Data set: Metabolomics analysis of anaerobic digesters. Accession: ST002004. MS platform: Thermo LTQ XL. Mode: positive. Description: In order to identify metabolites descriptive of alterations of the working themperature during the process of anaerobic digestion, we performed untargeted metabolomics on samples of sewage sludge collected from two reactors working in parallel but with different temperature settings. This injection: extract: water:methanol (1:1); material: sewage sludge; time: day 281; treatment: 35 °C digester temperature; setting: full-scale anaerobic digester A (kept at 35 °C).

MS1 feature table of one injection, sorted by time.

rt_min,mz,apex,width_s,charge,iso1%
17.65,60.045,1.0e4,17,-,-
17.68,164.106,6.0e4,13,-,-
17.68,172.907,8.5e3,13,-,-
17.70,278.955,1.7e4,10,-,-
17.70,164.140,1.4e4,29,-,-
17.70,124.086,1.2e4,61,-,-
17.70,207.158,9.4e3,15,-,-
17.70,193.143,8.2e3,12,-,-
17.71,164.079,1.3e4,28,-,-
17.71,166.114,1.3e4,15,-,-
17.73,195.122,8.8e3,8,-,-
17.73,277.104,8.3e3,7,-,-
17.73,277.477,8.0e3,11,-,-
17.74,112.895,2.5e4,30,-,-
17.74,158.984,1.6e4,13,-,-
17.74,242.087,1.4e4,63,-,-
17.74,98.975,1.2e4,8,-,-
17.74,298.994,1.1e4,63,-,-
17.74,159.999,9.0e3,22,-,-
17.76,118.086,2.3e4,17,-,-
17.76,306.263,1.1e4,25,-,-
17.76,459.350,8.9e3,18,-,-
17.77,146.094,1.6e4,8,-,-
17.79,117.113,1.3e4,10,-,-
17.79,202.018,1.0e4,25,-,-
17.79,183.975,7.3e3,8,-,-
17.85,286.106,1.5e4,37,-,-
17.85,286.106,1.0e4,5,-,-
17.85,200.014,8.2e3,24,-,-
17.85,356.472,7.2e3,14,-,-
17.86,98.975,1.6e4,9,-,-
17.88,112.896,1.2e4,6,-,-
17.89,325.073,1.8e4,28,-,-
17.89,158.984,1.8e4,20,-,-
17.89,158.987,1.2e4,6,-,-
17.89,109.076,8.2e3,15,-,-
17.89,197.955,7.8e3,14,-,-
17.91,326.066,1.4e4,22,-,-
17.91,286.121,1.0e4,7,-,-
17.92,155.154,1.2e4,36,-,-
17.92,267.171,8.9e3,33,-,-
17.94,64.015,3.5e5,5,-,-
17.94,178.125,2.5e4,36,-,-
17.94,181.978,1.0e4,43,-,-
17.94,104.992,9.5e3,4,-,-
17.94,163.132,8.2e3,20,-,-
17.94,69.044,7.8e3,11,-,-
17.95,181.028,4.0e5,22,-,-
17.95,158.996,1.7e5,10,-,-
17.95,118.086,2.4e4,13,-,-
17.95,81.520,7.6e3,23,-,-
17.95,358.012,7.5e3,9,-,-
17.97,140.001,3.7e5,4,-,-
17.97,164.096,9.1e3,9,-,-
17.98,98.975,1.6e4,12,-,-
18.00,158.986,1.4e4,11,-,-
18.00,104.106,1.2e4,18,-,-
18.00,317.988,9.3e3,13,-,-
18.00,139.992,7.6e3,5,-,-
18.01,150.094,1.2e4,75,-,-
18.01,199.001,9.3e3,10,-,-
18.01,241.528,8.4e3,10,-,-
18.01,480.278,7.9e3,12,-,-
18.02,286.118,2.9e4,14,-,-
18.02,256.951,8.9e3,30,-,-
18.02,207.159,8.6e3,9,-,-
18.02,183.061,8.1e3,14,-,-
18.04,164.112,7.2e4,13,-,-
18.04,219.036,8.2e3,21,-,-
18.05,165.050,7.3e3,24,-,-
18.07,146.099,7.4e3,22,-,-
18.08,158.996,1.4e5,33,-,-
18.08,114.892,9.4e3,29,-,-
18.10,155.154,9.0e3,16,-,-
18.13,524.305,8.8e3,11,-,-
18.14,112.895,2.1e4,9,-,-
18.14,326.066,1.2e4,30,-,-
18.16,200.026,2.1e4,9,-,-
18.17,168.122,9.8e3,24,-,-
18.17,83.060,8.7e3,6,-,-
18.17,164.095,7.5e3,7,-,-
18.19,218.996,1.8e4,41,-,-
18.19,372.347,7.8e3,5,-,-
18.19,139.989,7.6e3,21,-,-
18.20,223.005,1.2e4,43,-,-
18.20,267.172,9.4e3,31,-,-
18.20,104.992,8.4e3,20,-,-
18.22,181.028,4.0e5,39,-,-
18.22,64.015,3.4e5,11,-,-
18.22,165.109,2.0e5,23,-,-
18.22,130.158,1.3e5,98,-,-
18.22,120.966,4.5e4,35,-,-
18.22,330.336,1.1e4,37,-,-
18.22,277.104,8.9e3,12,-,-
18.22,185.021,8.4e3,12,-,-
18.22,321.130,8.0e3,12,-,-
18.23,81.987,4.8e4,39,-,-
18.23,200.018,2.2e4,22,-,-
18.23,325.072,1.4e4,24,-,-
18.23,69.044,7.2e3,6,-,-
18.25,146.094,1.6e4,13,-,-
18.25,242.087,1.3e4,21,-,-
18.25,105.042,1.2e4,38,-,-
18.26,164.114,5.8e4,5,-,-
18.26,77.071,2.2e4,6,-,-
18.26,98.975,1.6e4,9,-,-
18.26,199.000,8.5e3,7,-,-
18.28,384.081,2.1e4,9,-,-
18.28,114.091,1.9e4,25,-,-
18.28,463.305,1.4e4,12,-,-
18.28,325.069,1.3e4,8,-,-
18.28,286.107,1.3e4,7,-,-
18.28,480.279,9.5e3,37,-,-
18.29,183.047,1.5e4,15,-,-
18.29,243.287,9.9e3,32,-,-
18.29,274.273,9.3e3,9,-,-
18.29,131.162,7.4e3,11,-,-
18.31,202.018,7.2e3,6,-,-
18.32,118.086,1.9e4,9,-,-
18.32,288.117,1.2e4,39,-,-
18.32,87.091,8.7e3,9,-,-
18.32,163.132,8.1e3,7,-,-
18.34,98.975,1.8e4,4,-,-
18.35,164.103,2.2e4,17,-,-
18.35,165.115,9.3e3,44,-,-
18.35,256.952,8.4e3,10,-,-
18.35,172.152,7.6e3,8,-,-
18.37,105.042,1.0e4,10,-,-
18.40,268.097,2.0e4,19,-,-
18.40,546.398,1.2e4,65,-,-
18.40,139.991,1.0e4,8,-,-
18.40,155.154,7.8e3,18,-,-
18.41,98.975,1.4e4,13,-,-
18.41,83.060,9.3e3,6,-,-
18.43,64.015,3.2e5,7,-,-
18.43,165.109,1.9e5,16,-,-
18.43,192.141,4.7e4,30,-,-
18.43,151.096,1.3e4,44,-,-
18.43,207.158,7.5e3,18,-,-
18.44,171.148,5.7e4,125,-,-
18.44,268.102,1.2e4,63,-,-
18.44,288.118,1.1e4,5,-,-
18.44,326.066,9.9e3,14,-,-
18.46,168.122,7.5e3,10,-,-
18.49,286.119,2.6e4,21,-,-
18.49,146.093,1.9e4,16,-,-
18.49,138.938,1.5e4,69,-,-
18.49,164.140,1.5e4,35,-,-
18.49,164.079,1.3e4,34,-,-
18.49,358.367,1.2e4,60,-,-
18.49,96.921,1.1e4,10,-,-
18.50,164.116,2.4e4,8,-,-
18.52,158.984,1.3e4,23,-,-
18.53,87.091,9.9e3,16,-,-
18.53,117.113,8.5e3,8,-,-
18.55,64.015,3.3e5,6,1,2
18.55,124.094,2.5e4,51,-,-
18.55,109.076,1.0e4,40,-,-
18.55,193.142,8.6e3,8,-,-
18.56,158.985,1.3e4,18,-,-
18.56,391.224,1.0e4,28,-,-
18.56,180.995,7.8e3,8,-,-
18.58,120.966,3.5e4,27,-,-
18.58,83.060,1.2e4,5,-,-
18.58,163.132,8.0e3,21,-,-
18.64,158.996,1.1e5,30,-,-
18.64,378.321,7.8e3,4,-,-
18.67,60.045,8.3e3,15,-,-
18.68,59.059,3.0e4,5,-,-
18.68,124.095,1.4e4,7,-,-
18.68,104.106,1.2e4,29,-,-
18.70,114.091,1.2e4,8,-,-
18.70,219.036,1.0e4,10,-,-
18.71,64.015,3.8e5,21,-,-
18.73,144.981,4.5e4,230,-,-
18.73,286.107,2.3e4,24,-,-
18.73,182.031,1.7e4,23,-,-
18.73,199.000,1.4e4,9,-,-
18.73,158.986,1.3e4,13,-,-
18.73,306.263,9.4e3,9,-,-
18.73,436.253,9.3e3,11,-,-
18.73,459.350,8.0e3,24,-,-
18.74,140.001,3.3e5,4,-,-
18.74,164.116,2.3e4,18,-,-
18.74,411.321,9.1e3,46,-,-
18.74,261.130,7.9e3,22,-,-
18.76,200.025,2.4e4,10,-,-
18.76,237.978,1.3e4,51,-,-
18.76,83.060,1.1e4,22,-,-
18.77,131.161,8.8e3,9,-,-
18.79,164.107,6.1e4,11,-,-
18.79,268.097,1.5e4,27,-,-
18.79,268.103,9.9e3,5,-,-
18.80,81.987,3.8e4,35,-,-
18.80,286.118,2.5e4,10,-,-
18.80,364.091,2.1e4,167,-,-
18.80,207.159,9.7e3,21,-,-
18.80,269.099,9.0e3,12,-,-
18.82,200.019,2.1e4,10,-,-
18.82,98.975,1.3e4,25,-,-
